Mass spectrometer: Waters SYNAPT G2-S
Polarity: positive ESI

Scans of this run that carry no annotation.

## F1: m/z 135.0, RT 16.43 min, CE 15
50.2 = 22%; 55.7 = 45%; 64.0 = 13%; 64.7 = 38%; 67.3 = 29%; 70.2 = 32%; 71.8 = 37%; 73.6 = 24%; 74.4 = 24%; 79.0 = 27%; 79.9 = 40%; 81.8 = 24%; 82.6 = 29%; 87.7 = 40%; 87.9 = 18%; 97.1 = 19%; 97.5 = 24%; 98.9 = 20%; 110.8 = 17%; 111.6 = 100%; 114.7 = 39%; 121.1 = 18%; 121.5 = 35%; 122.8 = 31%; 126.9 = 13%; 128.9 = 21%

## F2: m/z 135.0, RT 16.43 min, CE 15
65.7 = 31%; 85.9 = 100%; 103.2 = 57%; 110.8 = 47%; 116.1 = 82%; 117.9 = 39%

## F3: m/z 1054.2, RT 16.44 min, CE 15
147.1 = 11%; 152.3 = 6%; 207.0 = 30%; 208.0 = 6%; 209.0 = 6%; 221.1 = 45%; 222.1 = 6%; 240.0 = 9%; 267.0 = 10%; 281.0 = 86%; 282.0 = 20%; 295.1 = 8%; 341.0 = 19%; 342.0 = 8%; 355.1 = 100%; 356.1 = 14%; 392.5 = 6%; 401.0 = 8%; 422.3 = 8%; 429.1 = 26%; 430.1 = 6%; 437.7 = 10%; 503.1 = 10%; 504.1 = 8%; 625.1 = 10%; 792.9 = 8%; 832.2 = 7%; 908.2 = 11%; 946.2 = 8%; 962.4 = 7%; 980.2 = 15%; 981.2 = 12%; 982.2 = 12%; 1021.3 = 7%; 1022.3 = 7%; 1054.2 = 38%

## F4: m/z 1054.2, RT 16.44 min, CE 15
73.0 = 12%; 147.1 = 14%; 207.0 = 21%; 221.1 = 61%; 222.1 = 6%; 267.0 = 9%; 267.0 = 8%; 281.0 = 93%; 282.0 = 24%; 282.0 = 5%; 283.0 = 10%; 318.5 = 7%; 327.0 = 10%; 341.0 = 36%; 342.0 = 13%; 343.0 = 8%; 355.1 = 100%; 356.1 = 21%; 357.1 = 7%; 357.1 = 11%; 358.1 = 8%; 415.0 = 21%; 429.1 = 17%; 429.1 = 19%; 430.1 = 22%; 431.1 = 9%; 489.0 = 7%; 492.0 = 7%; 503.1 = 10%; 504.1 = 7%; 505.1 = 9%; 632.5 = 6%; 800.3 = 5%; 887.8 = 10%; 979.2 = 7%; 1054.3 = 32%

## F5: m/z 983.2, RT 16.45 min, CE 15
147.1 = 23%; 207.0 = 42%; 221.1 = 21%; 221.1 = 50%; 222.1 = 26%; 223.1 = 11%; 223.1 = 11%; 267.0 = 20%; 281.0 = 100%; 282.0 = 56%; 283.0 = 58%; 284.0 = 9%; 341.0 = 46%; 342.0 = 18%; 343.0 = 21%; 344.0 = 15%; 355.1 = 57%; 356.1 = 22%; 356.1 = 9%; 357.1 = 38%; 358.1 = 19%; 415.0 = 9%; 417.0 = 10%; 429.1 = 14%; 430.1 = 46%; 431.1 = 18%; 431.1 = 35%; 466.8 = 10%; 503.1 = 20%; 505.1 = 19%; 506.1 = 10%; 526.8 = 10%; 947.2 = 10%; 980.2 = 10%; 983.2 = 78%; 983.3 = 17%

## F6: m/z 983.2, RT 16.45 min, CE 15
147.1 = 39%; 150.0 = 14%; 207.0 = 58%; 209.0 = 11%; 221.1 = 58%; 222.1 = 38%; 223.1 = 19%; 267.0 = 34%; 281.0 = 100%; 282.0 = 64%; 283.0 = 51%; 327.0 = 14%; 329.0 = 12%; 341.0 = 84%; 342.0 = 45%; 343.0 = 63%; 355.1 = 33%; 355.1 = 14%; 356.1 = 43%; 357.1 = 47%; 358.1 = 12%; 415.0 = 21%; 416.0 = 27%; 417.0 = 25%; 429.1 = 62%; 430.1 = 59%; 431.1 = 41%; 431.1 = 24%; 432.1 = 14%; 458.4 = 12%; 503.1 = 26%; 504.1 = 30%; 506.1 = 12%; 819.7 = 11%; 983.2 = 48%; 983.2 = 45%

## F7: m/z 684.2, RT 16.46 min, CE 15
73.0 = 13%; 95.1 = 7%; 147.1 = 18%; 207.0 = 17%; 207.0 = 16%; 209.0 = 9%; 221.1 = 9%; 221.1 = 6%; 235.6 = 10%; 267.0 = 22%; 268.0 = 10%; 281.0 = 10%; 325.0 = 11%; 341.0 = 100%; 342.0 = 32%; 342.0 = 10%; 343.0 = 10%; 343.0 = 10%; 346.9 = 7%; 350.7 = 8%; 355.1 = 29%; 356.1 = 7%; 393.7 = 9%; 401.0 = 17%; 414.4 = 9%; 427.2 = 8%; 429.1 = 39%; 430.1 = 32%; 431.1 = 15%; 442.8 = 8%; 448.4 = 7%; 469.5 = 9%; 476.7 = 8%; 638.8 = 7%; 676.5 = 7%; 684.2 = 43%

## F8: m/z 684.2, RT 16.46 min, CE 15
117.9 = 12%; 147.1 = 34%; 149.1 = 9%; 207.0 = 46%; 209.0 = 19%; 221.1 = 67%; 222.1 = 16%; 267.0 = 48%; 281.0 = 33%; 295.1 = 9%; 325.0 = 21%; 325.0 = 9%; 328.0 = 10%; 332.3 = 14%; 339.0 = 7%; 341.0 = 100%; 342.0 = 48%; 343.0 = 11%; 344.0 = 15%; 355.1 = 63%; 356.0 = 9%; 356.1 = 13%; 401.0 = 25%; 420.3 = 10%; 429.1 = 88%; 430.1 = 31%; 431.1 = 25%; 432.1 = 8%; 481.7 = 8%; 571.7 = 8%; 575.0 = 12%; 607.5 = 11%; 611.2 = 8%; 616.4 = 9%; 638.3 = 8%; 684.2 = 54%

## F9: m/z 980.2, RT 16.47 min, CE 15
67.2 = 4%; 73.0 = 4%; 136.9 = 4%; 147.1 = 26%; 149.0 = 5%; 207.0 = 29%; 221.1 = 73%; 222.1 = 12%; 223.1 = 4%; 267.0 = 24%; 268.0 = 4%; 281.0 = 100%; 282.0 = 30%; 283.0 = 7%; 295.1 = 6%; 327.0 = 9%; 341.0 = 75%; 342.0 = 22%; 343.0 = 14%; 355.1 = 84%; 356.1 = 26%; 357.1 = 14%; 401.0 = 9%; 415.0 = 16%; 415.0 = 7%; 416.0 = 6%; 429.1 = 65%; 430.1 = 17%; 431.1 = 19%; 432.1 = 6%; 503.1 = 29%; 504.1 = 7%; 505.1 = 6%; 565.4 = 4%; 906.2 = 6%; 980.2 = 54%

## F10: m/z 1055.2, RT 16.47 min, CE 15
73.0 = 9%; 109.8 = 13%; 147.1 = 9%; 207.0 = 32%; 221.1 = 42%; 222.1 = 15%; 267.0 = 27%; 281.0 = 60%; 282.0 = 23%; 295.1 = 13%; 327.0 = 6%; 327.0 = 11%; 341.0 = 42%; 342.0 = 20%; 343.0 = 8%; 354.2 = 6%; 355.1 = 100%; 356.1 = 19%; 357.1 = 21%; 390.3 = 7%; 401.0 = 7%; 403.0 = 6%; 415.0 = 23%; 417.0 = 7%; 429.1 = 14%; 429.1 = 18%; 430.1 = 22%; 431.1 = 9%; 503.1 = 10%; 503.1 = 12%; 504.1 = 6%; 504.1 = 7%; 988.6 = 7%; 1052.0 = 8%; 1055.2 = 20%; 1055.3 = 18%

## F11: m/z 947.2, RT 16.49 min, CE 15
73.0 = 70%; 91.8 = 26%; 227.2 = 35%; 281.0 = 100%; 344.0 = 31%; 392.1 = 28%; 443.2 = 30%; 602.5 = 28%; 813.2 = 28%; 830.0 = 59%; 836.8 = 39%; 868.7 = 30%; 874.7 = 65%; 947.2 = 31%

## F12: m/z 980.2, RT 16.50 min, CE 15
73.0 = 14%; 147.1 = 19%; 149.0 = 5%; 207.0 = 19%; 207.0 = 9%; 208.0 = 4%; 221.1 = 56%; 222.1 = 8%; 222.1 = 4%; 223.1 = 6%; 225.0 = 4%; 267.0 = 16%; 268.0 = 6%; 281.0 = 100%; 282.0 = 23%; 283.0 = 13%; 295.1 = 7%; 299.1 = 8%; 327.0 = 7%; 341.0 = 68%; 342.0 = 23%; 343.0 = 14%; 355.1 = 63%; 356.1 = 18%; 357.1 = 10%; 401.0 = 4%; 415.0 = 20%; 416.0 = 5%; 417.0 = 5%; 429.1 = 44%; 430.1 = 18%; 431.1 = 13%; 503.1 = 21%; 504.1 = 10%; 505.1 = 11%; 980.2 = 43%

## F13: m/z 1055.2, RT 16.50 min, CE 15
73.0 = 8%; 147.1 = 12%; 148.1 = 8%; 149.0 = 3%; 207.0 = 21%; 208.0 = 5%; 221.1 = 47%; 222.1 = 3%; 267.0 = 15%; 281.0 = 74%; 282.0 = 11%; 283.0 = 9%; 295.1 = 5%; 296.1 = 5%; 341.0 = 16%; 342.0 = 9%; 343.0 = 15%; 344.0 = 3%; 355.1 = 100%; 356.1 = 34%; 357.1 = 28%; 358.1 = 6%; 415.0 = 13%; 429.1 = 28%; 430.1 = 17%; 431.1 = 8%; 432.1 = 3%; 468.7 = 6%; 503.1 = 7%; 504.1 = 9%; 980.2 = 4%; 982.2 = 4%; 1038.2 = 4%; 1039.2 = 3%; 1055.3 = 34%; 1055.3 = 5%

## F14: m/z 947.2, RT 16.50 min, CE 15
63.7 = 47%; 149.0 = 66%; 284.3 = 100%; 356.2 = 94%; 411.4 = 72%; 447.4 = 75%; 470.1 = 69%; 782.4 = 59%; 947.3 = 56%

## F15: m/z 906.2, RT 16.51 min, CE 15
73.0 = 11%; 88.8 = 4%; 147.1 = 25%; 149.0 = 3%; 207.0 = 30%; 208.0 = 5%; 221.1 = 47%; 222.1 = 13%; 239.6 = 3%; 267.0 = 36%; 268.0 = 4%; 281.0 = 55%; 282.0 = 13%; 283.0 = 8%; 295.1 = 4%; 296.1 = 4%; 325.0 = 8%; 327.0 = 6%; 328.0 = 5%; 330.4 = 4%; 341.0 = 88%; 342.0 = 39%; 343.0 = 9%; 355.1 = 95%; 356.1 = 13%; 356.1 = 17%; 357.1 = 12%; 401.0 = 8%; 402.0 = 4%; 415.0 = 10%; 429.1 = 100%; 430.1 = 39%; 431.1 = 17%; 432.1 = 4%; 503.1 = 6%; 906.2 = 62%

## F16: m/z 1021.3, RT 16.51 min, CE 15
71.9 = 38%; 116.8 = 28%; 158.5 = 51%; 196.5 = 19%; 222.4 = 19%; 224.7 = 19%; 234.7 = 41%; 268.0 = 22%; 273.6 = 22%; 276.1 = 31%; 277.8 = 34%; 336.4 = 47%; 338.4 = 23%; 345.4 = 43%; 353.1 = 58%; 355.1 = 21%; 379.7 = 40%; 422.0 = 23%; 450.7 = 45%; 471.4 = 25%; 494.8 = 20%; 526.0 = 31%; 541.9 = 36%; 544.5 = 21%; 562.8 = 22%; 568.5 = 22%; 598.4 = 21%; 638.1 = 33%; 663.7 = 21%; 701.7 = 19%; 712.5 = 30%; 743.2 = 28%; 909.2 = 19%; 916.6 = 41%; 925.1 = 27%; 1021.3 = 100%

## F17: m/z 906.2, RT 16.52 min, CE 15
73.0 = 10%; 147.1 = 16%; 149.0 = 4%; 207.0 = 26%; 209.0 = 4%; 221.1 = 55%; 222.1 = 4%; 222.1 = 14%; 267.0 = 30%; 269.0 = 5%; 270.0 = 4%; 281.0 = 71%; 282.0 = 17%; 283.0 = 9%; 295.1 = 6%; 295.1 = 6%; 325.0 = 5%; 327.0 = 5%; 328.0 = 4%; 341.0 = 91%; 342.0 = 12%; 342.0 = 12%; 343.0 = 6%; 343.0 = 5%; 355.1 = 100%; 356.1 = 40%; 357.1 = 19%; 401.0 = 6%; 401.0 = 4%; 415.0 = 4%; 429.1 = 67%; 430.1 = 41%; 431.1 = 11%; 475.0 = 3%; 816.1 = 3%; 906.2 = 54%

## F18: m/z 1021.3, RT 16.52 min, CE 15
169.5 = 25%; 178.1 = 18%; 212.8 = 54%; 216.8 = 15%; 230.1 = 18%; 232.2 = 19%; 247.6 = 17%; 274.8 = 100%; 285.0 = 19%; 397.9 = 11%; 418.0 = 18%; 452.2 = 13%; 602.3 = 13%; 634.1 = 22%; 776.1 = 15%; 810.2 = 11%; 881.7 = 14%; 907.3 = 11%; 946.2 = 25%; 952.4 = 25%; 981.6 = 23%; 1021.2 = 26%

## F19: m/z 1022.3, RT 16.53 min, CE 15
88.7 = 18%; 99.3 = 18%; 175.5 = 21%; 222.6 = 13%; 265.8 = 15%; 272.9 = 21%; 318.3 = 21%; 334.4 = 13%; 340.2 = 14%; 347.1 = 21%; 348.1 = 16%; 428.1 = 13%; 491.9 = 13%; 505.4 = 14%; 585.5 = 13%; 627.7 = 19%; 660.9 = 20%; 774.7 = 17%; 849.3 = 17%; 852.8 = 15%; 857.1 = 14%; 874.2 = 17%; 908.2 = 18%; 952.0 = 18%; 953.3 = 15%; 974.3 = 19%; 980.2 = 60%; 981.2 = 100%; 982.2 = 20%; 982.2 = 44%; 983.2 = 27%; 983.2 = 20%; 984.2 = 15%; 1005.4 = 29%; 1008.7 = 14%; 1022.3 = 47%

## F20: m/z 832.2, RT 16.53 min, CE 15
73.0 = 15%; 87.8 = 5%; 103.1 = 4%; 147.1 = 8%; 149.0 = 5%; 207.0 = 19%; 207.0 = 5%; 221.1 = 46%; 222.1 = 6%; 267.0 = 36%; 268.0 = 13%; 269.0 = 6%; 281.0 = 65%; 282.0 = 9%; 283.0 = 8%; 295.1 = 5%; 327.0 = 8%; 330.0 = 4%; 341.0 = 32%; 355.1 = 100%; 356.1 = 51%; 357.0 = 4%; 357.1 = 12%; 399.1 = 4%; 415.0 = 8%; 416.0 = 9%; 430.1 = 6%; 437.3 = 5%; 495.2 = 6%; 503.1 = 11%; 544.0 = 5%; 552.1 = 5%; 567.6 = 4%; 778.9 = 6%; 818.2 = 4%; 832.2 = 38%

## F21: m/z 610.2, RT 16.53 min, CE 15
73.0 = 22%; 87.1 = 7%; 147.1 = 8%; 147.1 = 13%; 149.0 = 11%; 186.8 = 9%; 207.0 = 21%; 221.1 = 14%; 221.1 = 6%; 224.1 = 7%; 265.0 = 6%; 267.0 = 66%; 267.0 = 14%; 268.0 = 7%; 269.0 = 14%; 281.0 = 63%; 282.0 = 13%; 283.0 = 8%; 341.0 = 7%; 355.1 = 100%; 356.1 = 20%; 357.1 = 12%; 357.1 = 6%; 367.8 = 5%; 370.9 = 11%; 371.1 = 8%; 401.0 = 7%; 401.0 = 11%; 405.0 = 7%; 405.4 = 10%; 415.0 = 9%; 429.1 = 6%; 432.1 = 6%; 549.3 = 9%; 553.4 = 7%; 610.2 = 7%

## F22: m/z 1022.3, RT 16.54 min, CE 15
179.9 = 42%; 228.4 = 21%; 238.0 = 15%; 246.3 = 15%; 295.6 = 17%; 300.6 = 16%; 300.8 = 35%; 309.0 = 29%; 342.0 = 15%; 344.0 = 43%; 345.3 = 35%; 392.7 = 16%; 494.4 = 32%; 498.1 = 23%; 573.1 = 37%; 579.3 = 31%; 651.5 = 48%; 680.7 = 35%; 718.1 = 17%; 719.8 = 45%; 733.9 = 35%; 756.3 = 25%; 757.5 = 28%; 828.6 = 27%; 834.3 = 63%; 845.7 = 28%; 859.1 = 17%; 887.0 = 24%; 928.3 = 53%; 959.6 = 28%; 1018.6 = 16%; 1022.2 = 100%

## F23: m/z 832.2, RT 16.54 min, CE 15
73.0 = 6%; 116.5 = 5%; 147.1 = 20%; 149.0 = 4%; 150.0 = 6%; 207.0 = 9%; 221.1 = 43%; 222.1 = 8%; 267.0 = 31%; 268.0 = 8%; 269.0 = 5%; 281.0 = 53%; 282.0 = 14%; 327.0 = 8%; 341.0 = 24%; 343.0 = 7%; 355.1 = 100%; 356.1 = 13%; 356.1 = 26%; 357.0 = 10%; 357.1 = 12%; 358.1 = 7%; 401.0 = 6%; 415.0 = 5%; 415.0 = 16%; 416.0 = 4%; 417.0 = 9%; 429.1 = 17%; 503.1 = 8%; 505.1 = 8%; 517.6 = 4%; 815.2 = 4%; 826.4 = 4%; 832.2 = 30%; 832.2 = 14%; 832.2 = 6%

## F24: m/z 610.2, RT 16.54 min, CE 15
127.7 = 5%; 136.8 = 7%; 147.1 = 18%; 207.0 = 11%; 215.1 = 5%; 221.1 = 9%; 221.1 = 45%; 223.1 = 4%; 245.3 = 6%; 256.5 = 5%; 265.0 = 6%; 267.0 = 47%; 267.4 = 11%; 268.0 = 30%; 268.1 = 6%; 269.0 = 14%; 281.0 = 32%; 281.0 = 9%; 282.0 = 10%; 285.0 = 5%; 299.1 = 5%; 327.0 = 7%; 327.0 = 5%; 341.0 = 6%; 355.1 = 100%; 356.1 = 33%; 357.1 = 15%; 357.1 = 15%; 357.9 = 7%; 358.1 = 10%; 387.9 = 5%; 401.0 = 5%; 401.0 = 5%; 402.0 = 6%; 404.9 = 6%; 610.2 = 18%

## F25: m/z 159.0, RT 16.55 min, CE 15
50.6 = 46%; 52.3 = 35%; 57.2 = 31%; 57.5 = 54%; 60.9 = 36%; 63.7 = 58%; 66.1 = 90%; 69.8 = 33%; 69.9 = 39%; 72.7 = 30%; 75.5 = 67%; 76.1 = 46%; 76.9 = 40%; 77.0 = 22%; 79.0 = 22%; 80.2 = 55%; 85.0 = 51%; 90.5 = 49%; 97.6 = 32%; 103.0 = 31%; 103.2 = 34%; 111.0 = 49%; 113.0 = 87%; 113.1 = 37%; 114.0 = 85%; 117.0 = 28%; 127.9 = 100%; 128.7 = 54%; 129.2 = 24%; 131.7 = 36%; 134.0 = 31%; 141.0 = 69%; 142.0 = 37%; 142.2 = 69%; 147.3 = 48%; 159.0 = 31%

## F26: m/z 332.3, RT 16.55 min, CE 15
63.0 = 3%; 65.0 = 3%; 79.0 = 2%; 79.1 = 3%; 91.1 = 24%; 103.0 = 2%; 104.9 = 2%; 123.0 = 6%; 138.9 = 7%; 141.0 = 3%; 149.0 = 2%; 163.0 = 5%; 175.0 = 2%; 177.1 = 4%; 179.5 = 2%; 183.0 = 8%; 183.0 = 2%; 183.0 = 2%; 191.0 = 2%; 191.0 = 4%; 197.0 = 2%; 200.9 = 2%; 218.1 = 3%; 219.0 = 2%; 227.5 = 3%; 231.1 = 2%; 240.3 = 67%; 241.3 = 10%; 242.3 = 2%; 262.0 = 4%; 263.1 = 3%; 280.4 = 3%; 313.8 = 4%; 317.1 = 5%; 324.1 = 2%; 332.3 = 100%

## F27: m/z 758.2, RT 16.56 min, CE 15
73.0 = 4%; 147.1 = 13%; 147.1 = 5%; 149.0 = 3%; 207.0 = 17%; 208.0 = 4%; 221.1 = 18%; 222.1 = 7%; 269.0 = 3%; 281.0 = 100%; 282.0 = 15%; 283.0 = 14%; 325.0 = 7%; 327.0 = 11%; 327.4 = 3%; 328.0 = 4%; 328.9 = 3%; 341.0 = 32%; 342.0 = 12%; 343.0 = 9%; 355.1 = 11%; 356.1 = 3%; 415.0 = 4%; 429.1 = 9%; 430.1 = 3%; 474.6 = 3%; 503.1 = 10%; 504.1 = 6%; 506.1 = 3%; 519.1 = 6%; 551.5 = 3%; 585.7 = 5%; 695.9 = 3%; 700.4 = 3%; 756.1 = 4%; 758.2 = 25%

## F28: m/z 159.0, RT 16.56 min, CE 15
55.4 = 100%; 67.1 = 27%; 104.0 = 75%; 117.0 = 59%; 142.7 = 33%; 159.0 = 29%

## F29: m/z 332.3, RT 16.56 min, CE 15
72.1 = 2%; 79.1 = 3%; 81.1 = 2%; 91.1 = 21%; 123.0 = 4%; 137.0 = 5%; 138.9 = 19%; 141.0 = 2%; 144.8 = 2%; 145.0 = 2%; 147.0 = 2%; 157.0 = 3%; 159.0 = 4%; 163.0 = 3%; 165.0 = 2%; 177.1 = 2%; 181.0 = 3%; 186.9 = 2%; 193.9 = 2%; 195.0 = 2%; 202.0 = 2%; 205.0 = 2%; 210.7 = 2%; 212.6 = 2%; 219.0 = 4%; 221.0 = 4%; 239.0 = 2%; 240.3 = 46%; 241.3 = 4%; 241.4 = 4%; 256.4 = 4%; 261.1 = 2%; 275.0 = 2%; 314.1 = 2%; 332.3 = 100%; 332.5 = 2%

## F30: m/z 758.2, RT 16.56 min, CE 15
73.0 = 6%; 147.1 = 33%; 207.0 = 4%; 207.0 = 4%; 208.0 = 6%; 221.1 = 34%; 222.1 = 6%; 267.0 = 6%; 267.0 = 9%; 281.0 = 100%; 282.0 = 18%; 282.0 = 7%; 283.0 = 12%; 283.0 = 7%; 325.0 = 4%; 327.0 = 10%; 330.9 = 3%; 341.0 = 44%; 342.0 = 6%; 343.0 = 12%; 355.1 = 7%; 355.1 = 9%; 356.1 = 7%; 357.1 = 7%; 415.0 = 4%; 415.0 = 10%; 416.0 = 10%; 429.1 = 9%; 430.1 = 3%; 431.1 = 5%; 503.1 = 5%; 504.1 = 5%; 505.1 = 6%; 528.0 = 4%; 534.1 = 4%; 758.2 = 24%

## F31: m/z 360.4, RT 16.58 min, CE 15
50.2 = 5%; 54.7 = 13%; 71.5 = 6%; 80.1 = 5%; 91.1 = 10%; 122.7 = 10%; 134.0 = 6%; 139.6 = 6%; 152.9 = 6%; 154.7 = 6%; 186.6 = 7%; 189.9 = 10%; 193.1 = 11%; 197.5 = 6%; 204.8 = 16%; 222.5 = 5%; 228.7 = 19%; 240.0 = 6%; 251.4 = 6%; 261.8 = 5%; 268.3 = 31%; 268.3 = 6%; 287.8 = 7%; 296.5 = 6%; 297.9 = 5%; 310.6 = 9%; 316.3 = 7%; 322.6 = 8%; 326.1 = 9%; 339.7 = 9%; 341.4 = 6%; 344.6 = 6%; 345.2 = 6%; 350.1 = 5%; 357.8 = 5%; 360.4 = 100%

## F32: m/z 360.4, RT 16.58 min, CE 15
59.1 = 8%; 68.3 = 5%; 91.1 = 32%; 92.1 = 3%; 114.4 = 3%; 119.1 = 5%; 124.6 = 5%; 128.2 = 3%; 132.0 = 7%; 161.3 = 5%; 168.0 = 7%; 193.0 = 5%; 206.7 = 4%; 210.9 = 5%; 221.0 = 5%; 222.9 = 3%; 222.9 = 4%; 244.2 = 3%; 244.6 = 5%; 258.7 = 10%; 258.9 = 9%; 266.3 = 7%; 268.3 = 48%; 268.3 = 9%; 268.7 = 5%; 269.3 = 3%; 272.2 = 4%; 286.0 = 5%; 288.9 = 10%; 313.0 = 3%; 315.9 = 7%; 326.5 = 6%; 331.4 = 4%; 346.7 = 7%; 360.3 = 100%; 360.7 = 4%

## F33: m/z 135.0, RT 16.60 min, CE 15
53.1 = 26%; 53.2 = 20%; 56.7 = 20%; 58.0 = 17%; 61.1 = 17%; 65.1 = 100%; 66.3 = 26%; 66.8 = 15%; 68.3 = 18%; 69.3 = 47%; 69.3 = 15%; 71.7 = 23%; 71.8 = 32%; 80.5 = 24%; 81.4 = 47%; 85.1 = 20%; 90.0 = 18%; 94.1 = 15%; 95.4 = 32%; 119.4 = 30%; 120.1 = 57%; 121.0 = 51%; 122.1 = 15%; 127.4 = 19%; 132.1 = 19%

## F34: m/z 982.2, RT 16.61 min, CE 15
73.0 = 11%; 147.1 = 21%; 207.0 = 23%; 208.0 = 13%; 221.1 = 52%; 222.1 = 18%; 223.1 = 13%; 267.0 = 16%; 268.0 = 5%; 269.0 = 6%; 281.0 = 100%; 282.0 = 49%; 283.0 = 19%; 295.1 = 8%; 327.0 = 7%; 327.0 = 7%; 341.0 = 51%; 342.0 = 29%; 343.0 = 19%; 355.1 = 34%; 356.1 = 23%; 357.1 = 23%; 401.0 = 7%; 415.0 = 8%; 415.0 = 5%; 416.0 = 8%; 429.1 = 50%; 430.1 = 27%; 431.1 = 17%; 431.1 = 10%; 503.1 = 11%; 504.1 = 10%; 505.1 = 8%; 980.2 = 11%; 982.2 = 69%; 982.3 = 15%

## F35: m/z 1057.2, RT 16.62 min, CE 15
147.1 = 14%; 207.0 = 13%; 207.0 = 7%; 208.0 = 8%; 221.1 = 73%; 222.1 = 28%; 223.1 = 14%; 267.0 = 19%; 269.0 = 6%; 281.0 = 100%; 282.0 = 25%; 283.0 = 24%; 295.1 = 9%; 297.1 = 6%; 326.0 = 8%; 327.0 = 7%; 328.9 = 6%; 341.0 = 38%; 342.0 = 31%; 343.0 = 23%; 355.1 = 91%; 356.1 = 61%; 357.1 = 52%; 358.1 = 19%; 359.1 = 6%; 416.0 = 6%; 417.0 = 14%; 429.1 = 38%; 430.1 = 19%; 431.1 = 40%; 503.1 = 15%; 505.1 = 25%; 804.5 = 7%; 930.6 = 7%; 1055.3 = 6%; 1057.2 = 83%

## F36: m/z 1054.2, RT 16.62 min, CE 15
73.0 = 13%; 111.8 = 7%; 147.1 = 11%; 207.0 = 21%; 207.0 = 11%; 221.1 = 58%; 222.1 = 9%; 223.1 = 5%; 267.0 = 26%; 281.0 = 92%; 282.0 = 27%; 283.0 = 9%; 295.1 = 9%; 296.1 = 6%; 325.0 = 5%; 327.0 = 11%; 341.0 = 57%; 342.0 = 9%; 342.0 = 9%; 343.0 = 7%; 355.1 = 100%; 356.1 = 34%; 357.0 = 12%; 357.1 = 7%; 369.1 = 9%; 401.0 = 5%; 415.0 = 15%; 429.1 = 25%; 429.1 = 15%; 430.1 = 13%; 431.1 = 9%; 489.0 = 4%; 503.1 = 26%; 504.1 = 7%; 505.1 = 5%; 1054.2 = 57%

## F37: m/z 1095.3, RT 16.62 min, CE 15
135.0 = 20%; 237.0 = 27%; 320.3 = 40%; 337.0 = 31%; 340.3 = 100%; 355.1 = 41%; 493.9 = 37%; 568.3 = 18%; 578.2 = 32%; 623.9 = 28%; 709.6 = 26%; 738.8 = 21%; 743.7 = 55%; 754.9 = 17%; 776.0 = 33%; 790.5 = 28%; 791.5 = 25%; 826.7 = 24%; 829.0 = 31%; 835.5 = 19%; 894.8 = 22%; 900.5 = 24%; 915.3 = 17%; 932.8 = 20%; 948.6 = 71%; 961.6 = 38%; 980.0 = 21%; 1012.2 = 24%; 1054.2 = 54%; 1054.3 = 16%; 1055.2 = 17%; 1055.2 = 24%; 1056.2 = 28%; 1056.3 = 33%; 1057.2 = 32%; 1095.3 = 21%

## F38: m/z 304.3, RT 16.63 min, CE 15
55.7 = 16%; 157.0 = 10%; 179.0 = 10%; 212.2 = 100%; 212.6 = 16%; 216.7 = 15%; 226.1 = 27%; 266.5 = 21%; 269.0 = 10%; 279.2 = 11%; 291.4 = 11%; 292.4 = 24%; 304.3 = 49%; 304.3 = 15%

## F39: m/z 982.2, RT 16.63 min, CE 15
73.0 = 7%; 147.1 = 18%; 148.1 = 5%; 207.0 = 20%; 209.0 = 8%; 221.1 = 45%; 222.1 = 16%; 223.1 = 7%; 224.1 = 5%; 267.0 = 17%; 268.0 = 6%; 281.0 = 100%; 282.0 = 41%; 283.0 = 9%; 283.0 = 8%; 325.0 = 5%; 341.0 = 53%; 342.0 = 24%; 343.0 = 23%; 344.0 = 4%; 355.1 = 52%; 356.1 = 32%; 357.1 = 27%; 401.0 = 4%; 415.0 = 9%; 416.0 = 17%; 417.0 = 4%; 429.1 = 40%; 430.1 = 37%; 431.1 = 28%; 432.1 = 7%; 503.1 = 17%; 504.1 = 11%; 505.1 = 20%; 838.7 = 5%; 982.2 = 87%

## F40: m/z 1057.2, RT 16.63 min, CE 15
147.1 = 20%; 207.0 = 31%; 221.1 = 79%; 222.1 = 12%; 223.1 = 12%; 267.0 = 11%; 269.0 = 5%; 281.0 = 78%; 282.0 = 9%; 282.0 = 24%; 283.0 = 20%; 283.0 = 7%; 284.0 = 9%; 328.0 = 6%; 341.0 = 47%; 343.0 = 17%; 355.1 = 100%; 356.1 = 58%; 357.0 = 13%; 357.1 = 44%; 358.1 = 17%; 415.0 = 10%; 416.0 = 12%; 417.0 = 12%; 429.1 = 26%; 430.1 = 15%; 431.1 = 26%; 432.1 = 13%; 503.1 = 15%; 504.1 = 9%; 505.1 = 9%; 506.1 = 5%; 506.1 = 5%; 734.4 = 8%; 1057.2 = 40%; 1057.3 = 55%
